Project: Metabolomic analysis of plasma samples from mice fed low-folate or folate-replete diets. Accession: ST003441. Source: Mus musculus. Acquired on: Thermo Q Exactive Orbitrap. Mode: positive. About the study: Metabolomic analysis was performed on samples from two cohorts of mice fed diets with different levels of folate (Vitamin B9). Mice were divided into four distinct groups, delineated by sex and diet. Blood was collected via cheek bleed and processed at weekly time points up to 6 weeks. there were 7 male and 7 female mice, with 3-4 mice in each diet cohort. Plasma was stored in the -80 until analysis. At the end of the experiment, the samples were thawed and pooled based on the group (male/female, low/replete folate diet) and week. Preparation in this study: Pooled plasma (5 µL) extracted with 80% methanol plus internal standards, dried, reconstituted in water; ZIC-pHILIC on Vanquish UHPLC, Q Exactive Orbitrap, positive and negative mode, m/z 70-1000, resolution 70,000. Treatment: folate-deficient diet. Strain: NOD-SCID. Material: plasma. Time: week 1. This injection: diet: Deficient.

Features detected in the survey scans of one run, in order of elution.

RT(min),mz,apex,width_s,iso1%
8.55,750.441,6.0e5,14,-
8.55,681.993,5.3e5,15,-
8.55,742.138,4.4e5,13,-
8.55,750.540,2.9e5,8,-
8.55,833.587,2.7e5,13,-
8.55,651.145,2.4e5,5,-
8.55,86.060,1.9e5,6,-
8.57,714.279,6.0e5,9,-
8.57,751.594,5.3e5,7,-
8.57,781.302,3.9e5,9,-
8.57,682.039,3.7e5,7,-
8.57,132.066,3.6e5,14,-
8.57,247.140,2.6e5,8,-
8.57,681.858,2.5e5,14,-
8.57,212.081,2.2e5,8,-
8.57,215.139,1.7e5,14,-
8.57,130.159,1.5e5,16,-
8.59,715.807,6.2e5,20,-
8.59,670.183,4.9e5,11,-
8.59,750.344,4.9e5,12,-
8.59,652.343,4.6e5,5,-
8.59,134.081,4.4e5,14,-
8.59,168.069,2.6e5,30,-
8.61,791.204,5.7e5,13,-
8.61,822.801,5.2e5,12,-
8.61,708.372,4.2e5,6,-
8.61,652.387,3.9e5,19,-
8.61,824.596,3.6e5,14,-
8.61,707.083,3.0e5,7,-
8.61,212.109,2.9e5,16,-
8.61,883.933,2.8e5,13,-
8.61,212.175,2.4e5,13,-
8.61,329.005,2.2e5,15,-
8.61,652.152,2.1e5,14,-
8.61,833.492,2.1e5,6,-
8.63,313.983,4.0e5,8,-
8.63,716.422,3.9e5,6,-
8.63,853.619,2.4e5,21,-
8.63,710.919,2.3e5,13,-
8.63,685.187,2.3e5,12,-
8.63,977.203,2.2e5,9,-
8.63,202.180,1.8e5,26,-
8.63,524.371,1.7e5,7,-
8.63,772.582,1.5e5,14,-
8.65,749.893,3.7e5,16,129
8.65,939.058,3.4e5,8,-
8.65,714.184,3.3e5,7,-
8.65,322.106,2.7e5,9,-
8.65,248.113,2.3e5,9,-
8.65,750.639,2.1e5,9,-
8.67,380.048,8.4e5,9,-
8.67,750.246,5.8e5,19,-
8.67,789.571,4.0e5,9,-
8.67,710.830,4.0e5,14,-
8.67,874.695,3.5e5,20,-
8.67,192.168,2.5e5,46,-
8.69,823.012,5.5e5,20,-
8.69,874.750,2.6e5,6,-
8.69,189.113,1.8e5,30,-
8.71,490.120,5.1e5,9,-
8.71,835.107,3.4e5,8,-
8.71,829.065,2.4e5,8,-
8.71,379.051,2.2e5,8,-
8.73,444.056,7.9e5,7,-
8.73,717.060,4.6e5,8,-
8.73,285.047,4.1e5,7,-
8.73,829.222,4.0e5,7,-
8.73,179.041,3.7e5,8,-
8.73,503.051,2.5e5,6,-
8.75,340.047,9.6e5,8,-
8.75,338.050,9.6e5,9,-
8.75,715.062,9.5e5,8,-
8.75,711.068,9.5e5,9,-
8.75,446.053,9.2e5,8,-
8.75,499.057,6.8e5,9,-
8.75,448.050,5.8e5,8,-
8.75,336.053,5.5e5,8,-
8.75,709.070,5.0e5,8,-
8.75,497.059,4.9e5,9,-
8.75,868.567,4.8e5,10,-
8.75,501.054,4.6e5,9,-
8.75,882.168,4.3e5,13,-
8.75,751.244,4.3e5,8,-
8.75,177.043,3.7e5,8,-
8.75,976.952,3.7e5,9,-
8.75,342.044,3.6e5,8,-
8.75,391.053,3.6e5,7,-
8.75,393.050,3.4e5,8,-
8.75,287.043,3.2e5,5,-
8.75,333.098,3.0e5,6,-
8.75,787.710,2.8e5,8,-
8.75,283.050,2.7e5,7,-
8.75,442.059,2.5e5,8,-
8.75,234.097,2.3e5,6,-
8.75,750.586,1.8e5,8,-
8.75,80.948,1.8e5,10,-
8.77,85.028,1.0e6,6,-
8.77,252.108,1.0e6,9,-
8.77,191.103,8.8e5,10,-
8.77,162.076,7.6e5,8,-
8.77,163.060,7.5e5,5,-
8.77,127.039,5.3e5,5,-
8.77,144.066,4.9e5,8,-
8.77,97.028,4.2e5,6,-
8.77,829.116,3.6e5,12,-
8.77,274.092,3.4e5,7,-
8.79,882.227,6.1e5,6,-
8.79,213.094,5.5e5,20,-
8.79,323.000,4.9e5,5,-
8.81,826.213,8.6e5,7,-
8.81,495.076,8.3e5,5,-
8.81,306.030,7.8e5,6,-
8.81,882.343,6.4e5,6,-
8.81,87.399,3.4e5,24,-
8.81,84.285,3.2e5,71,-
8.82,789.307,7.5e5,16,-
8.82,602.189,7.2e5,5,-
8.82,218.150,5.9e5,5,-
8.82,84.044,5.7e5,7,-
8.82,884.053,4.8e5,10,-
8.82,833.044,4.6e5,6,-
8.82,676.128,4.5e5,7,-
8.84,822.749,9.0e5,7,-
8.84,751.495,8.8e5,23,-
8.84,823.065,8.3e5,9,-
8.84,868.401,7.5e5,6,-
8.84,235.080,5.5e5,8,-
8.84,735.233,5.2e5,5,-
8.86,750.488,1.0e6,9,-
8.86,868.458,7.7e5,7,-
8.86,834.940,7.6e5,9,-
8.86,710.784,6.0e5,14,-
8.86,445.163,5.2e5,15,-
8.88,714.326,9.0e5,31,-
8.88,112.087,7.2e5,119,-
8.90,259.107,1.0e6,13,-
8.90,823.119,1.0e6,7,-
8.90,187.070,9.4e5,13,-
8.90,868.345,8.9e5,12,-
8.90,828.957,8.2e5,7,-
8.90,789.520,7.0e5,7,-
8.92,164.091,9.1e5,24,-
8.92,681.948,8.8e5,3,-
8.92,683.314,8.2e5,28,-
8.92,221.019,5.6e5,9,-
8.92,716.238,5.1e5,15,-
8.94,95.060,9.4e5,119,-
8.94,117.091,8.1e5,61,-
8.94,771.244,7.7e5,9,-
8.94,868.621,7.6e5,9,-
8.94,832.583,7.4e5,21,-
8.96,919.777,9.9e5,14,-
8.96,868.679,9.4e5,21,-
8.96,87.079,8.3e5,8,-
8.96,515.213,8.2e5,5,-
8.96,716.283,8.0e5,14,-
8.96,72.055,7.7e5,9,-
8.96,797.317,6.1e5,10,-
8.98,791.206,1.0e6,16,-
8.98,919.542,1.0e6,16,-
8.98,83.060,7.3e5,36,-
8.98,284.106,6.4e5,10,-
9.00,468.141,7.8e5,10,-
9.02,749.695,4.4e5,18,-
9.04,682.038,9.6e5,6,-
9.04,822.696,9.3e5,12,-
9.04,714.517,9.2e5,7,-
9.04,750.298,8.3e5,9,-
9.04,132.060,7.7e5,14,-
9.06,749.943,9.5e5,14,-
9.06,715.662,9.4e5,15,-
9.06,868.344,5.4e5,8,-
9.06,829.274,4.7e5,7,-
9.07,781.911,1.0e6,10,-
9.07,86.060,9.6e5,14,-
9.07,787.961,8.4e5,12,-
9.07,715.853,8.1e5,6,-
9.07,710.966,6.8e5,12,-
9.07,318.129,6.5e5,16,-
9.07,809.586,6.4e5,29,-
9.07,875.289,6.1e5,7,-
9.09,787.662,1.0e6,9,-
9.09,788.012,1.0e6,6,-
9.09,217.129,7.1e5,12,-
9.11,715.805,7.6e5,9,-
9.11,785.011,5.9e5,13,-
9.11,822.748,5.5e5,9,-
9.11,385.003,3.8e5,17,-
9.11,212.105,3.4e5,6,-
9.13,787.812,8.5e5,13,-
9.13,602.189,6.4e5,10,-
9.13,919.600,6.0e5,13,-
9.13,781.557,5.5e5,9,-
9.13,212.087,3.7e5,9,-
9.15,186.106,7.4e5,9,-
9.15,495.075,6.6e5,9,-
9.15,469.078,6.3e5,10,-
9.15,323.000,5.0e5,8,-
9.15,219.026,4.4e5,6,-
9.15,212.084,3.8e5,31,-
9.15,435.057,3.2e5,5,-
9.15,213.094,3.2e5,8,-
9.17,385.149,9.1e5,10,-
9.17,813.617,7.0e5,19,-
9.17,751.444,6.6e5,19,-
9.17,715.519,4.7e5,9,-
9.17,214.099,4.6e5,122,-
9.17,383.115,4.4e5,7,-
9.17,704.576,4.1e5,13,-
9.17,746.583,3.6e5,10,-
9.19,868.457,8.5e5,9,-
9.19,787.763,7.8e5,15,-
9.19,301.074,7.1e5,15,-
9.19,750.092,6.1e5,22,-
9.19,680.055,6.0e5,10,-
9.19,716.421,5.6e5,15,-
9.19,180.087,5.4e5,9,-
9.19,614.180,4.0e5,8,-
9.19,323.094,3.8e5,8,-
9.19,87.399,2.9e5,9,-
9.21,750.343,8.6e5,25,-
9.21,715.614,8.1e5,10,-
9.21,744.392,7.5e5,10,-
9.21,708.135,6.6e5,7,-
9.21,652.387,6.3e5,21,-
9.23,653.519,9.5e5,14,-
9.23,676.175,7.0e5,9,-
9.23,683.178,5.9e5,10,-
9.23,780.549,5.8e5,12,-
9.23,797.167,4.6e5,8,-
9.23,286.151,4.5e5,10,-
9.23,651.721,4.0e5,6,-
9.23,788.159,3.8e5,16,-
9.23,683.039,3.7e5,10,-
9.23,166.098,2.6e5,14,-
9.25,681.857,7.5e5,10,-
9.25,681.993,7.5e5,6,-
9.25,357.107,7.2e5,6,-
9.25,331.111,5.6e5,9,-
9.25,144.066,5.0e5,13,-
9.25,161.092,3.9e5,7,-
9.27,132.102,9.3e5,13,-
9.27,710.783,9.2e5,25,-
9.27,822.802,8.9e5,14,-
9.27,681.813,7.1e5,22,-
9.27,715.852,6.4e5,16,-
9.27,834.662,4.4e5,7,-
9.31,191.040,8.7e5,7,-
9.31,750.441,7.1e5,13,-
9.31,714.279,6.9e5,27,-
9.31,715.900,6.7e5,17,-
9.31,130.043,6.2e5,12,-
9.31,653.343,5.6e5,7,-
9.31,225.054,3.3e5,12,-
9.31,315.127,3.2e5,5,-
9.33,681.946,9.8e5,7,-
9.33,749.991,9.0e5,10,-
9.33,311.123,8.2e5,14,-
9.33,829.278,6.0e5,8,-
9.33,791.209,4.0e5,15,-
9.34,822.907,5.4e5,10,-
9.34,829.065,4.6e5,6,-
9.34,676.084,4.0e5,8,-
9.36,868.737,7.9e5,7,-
9.36,358.164,7.8e5,13,-
9.36,750.392,7.6e5,24,-
9.36,679.924,7.0e5,20,-
9.36,293.145,7.0e5,7,-
9.36,110.027,6.5e5,13,-
9.36,868.680,6.5e5,8,-
9.36,682.086,6.4e5,13,-
9.36,173.092,6.0e5,12,-
9.38,743.640,5.7e5,7,-
9.38,177.123,5.2e5,15,-
9.38,751.495,5.1e5,20,-
9.38,829.223,4.7e5,12,-
9.38,784.707,4.5e5,16,-
9.40,522.120,5.9e5,8,-
9.42,781.911,8.5e5,8,-
9.42,714.375,6.6e5,9,-
9.42,130.012,6.4e5,12,-
9.42,787.964,5.3e5,19,-
9.42,750.633,5.1e5,6,-
9.44,751.395,5.6e5,24,-
9.44,787.813,5.4e5,21,-
9.44,822.802,4.6e5,33,-
9.44,360.150,3.9e5,10,-
9.44,127.021,3.1e5,9,-
9.44,161.128,3.0e5,13,-
9.44,968.581,2.7e5,13,-
9.46,167.049,6.2e5,13,-
9.46,108.011,5.8e5,10,-
9.46,652.431,5.6e5,15,-
9.46,787.763,5.3e5,8,-
9.46,194.085,3.4e5,105,-
9.46,715.948,3.4e5,14,-
9.48,823.013,7.3e5,12,-
9.48,708.182,4.4e5,14,-
9.48,775.072,3.6e5,9,-
9.48,626.079,3.5e5,8,-
9.50,683.177,9.2e5,6,-
9.50,87.055,5.7e5,10,-
9.50,685.270,3.4e5,13,-
9.50,376.051,3.3e5,9,-
9.50,795.057,3.1e5,14,-
9.50,194.118,2.9e5,81,-
9.50,744.820,2.7e5,11,-
9.50,215.094,2.3e5,23,-
9.52,398.033,8.0e5,15,-
9.52,501.066,6.4e5,9,-
9.52,682.040,4.8e5,14,-
9.52,710.965,4.4e5,21,-
9.52,714.471,4.0e5,6,-
9.52,704.577,3.5e5,18,-
9.52,680.054,3.4e5,6,-
9.52,116.034,2.9e5,7,-
9.52,789.253,2.3e5,19,-
9.54,523.048,9.6e5,13,-
9.54,365.105,9.5e5,21,-
9.54,126.103,7.9e5,44,-
9.54,653.606,4.1e5,20,-
9.54,392.287,3.9e5,656,-
9.54,750.103,3.1e5,8,-
9.54,790.995,2.5e5,6,-
9.54,744.963,2.0e5,9,-
9.56,155.043,8.8e5,12,-
9.56,219.134,4.9e5,13,-
9.56,681.994,3.8e5,22,-
9.56,750.042,3.5e5,16,-
9.56,295.096,3.3e5,9,-
9.56,420.015,3.2e5,12,-
9.56,273.018,3.2e5,12,-
9.56,823.171,2.9e5,12,-
9.56,168.069,2.9e5,78,-
9.56,823.065,2.6e5,12,-
9.56,614.180,2.3e5,19,-
9.58,676.083,3.2e5,11,-
9.58,158.154,3.1e5,58,-
9.58,202.180,2.0e5,19,-
9.60,651.597,3.1e5,14,-
9.60,782.672,2.5e5,11,-
9.60,111.055,1.8e5,14,-
9.60,484.106,1.8e5,6,-
9.62,653.563,6.0e5,27,-
9.62,652.387,3.9e5,14,-
9.62,226.116,2.7e5,12,-
9.62,316.982,1.7e5,5,-
9.64,169.986,9.5e5,27,-
9.64,787.860,4.9e5,5,-
9.64,868.623,2.6e5,7,-
9.64,242.125,2.0e5,14,-
9.64,203.114,1.8e5,5,-
9.66,652.473,4.3e5,7,-
9.66,190.071,2.5e5,8,-
9.66,365.207,1.7e5,7,-
9.68,652.300,7.0e5,4,-
9.68,683.178,4.7e5,8,-
9.68,168.044,2.8e5,8,-
9.68,710.645,2.6e5,9,-
9.68,213.123,1.9e5,7,-
9.69,681.721,4.2e5,9,-
9.69,714.470,3.6e5,15,-
9.69,781.611,3.2e5,6,-
9.71,789.307,3.7e5,11,-
9.71,235.080,3.5e5,19,-
9.71,683.088,3.4e5,7,-
9.71,743.741,3.4e5,22,-
9.71,750.095,3.2e5,8,-
9.71,742.391,2.6e5,11,-
9.71,714.376,2.6e5,7,-
9.73,600.283,7.7e5,15,-
9.73,202.071,1.7e5,6,-
9.75,606.942,8.5e5,12,89
9.75,203.053,5.6e5,14,-
9.75,212.105,3.9e5,41,-
9.75,780.550,3.9e5,75,-
9.75,716.281,3.3e5,6,-
9.75,241.079,3.3e5,9,-
9.75,910.408,2.6e5,11,-
9.75,236.073,2.6e5,16,-
9.75,873.526,1.9e5,8,-
9.75,423.183,1.8e5,8,-
9.77,175.071,5.0e5,9,-
9.77,681.949,4.0e5,22,-
9.77,823.121,4.0e5,11,-
9.77,751.393,3.9e5,15,-
9.77,715.611,2.9e5,8,-
9.77,748.342,1.9e5,14,-
9.79,245.161,9.9e5,26,-
9.79,679.880,4.7e5,6,-
9.79,150.014,4.6e5,9,-
9.79,744.822,4.3e5,14,-
9.79,715.662,3.2e5,5,-
9.79,92.046,1.8e5,5,-
9.81,88.039,8.4e5,11,-
9.81,216.063,8.1e5,11,-
9.81,288.075,7.8e5,11,-
9.81,329.149,6.7e5,8,-
9.81,238.045,4.9e5,8,-
9.81,749.942,4.9e5,6,-
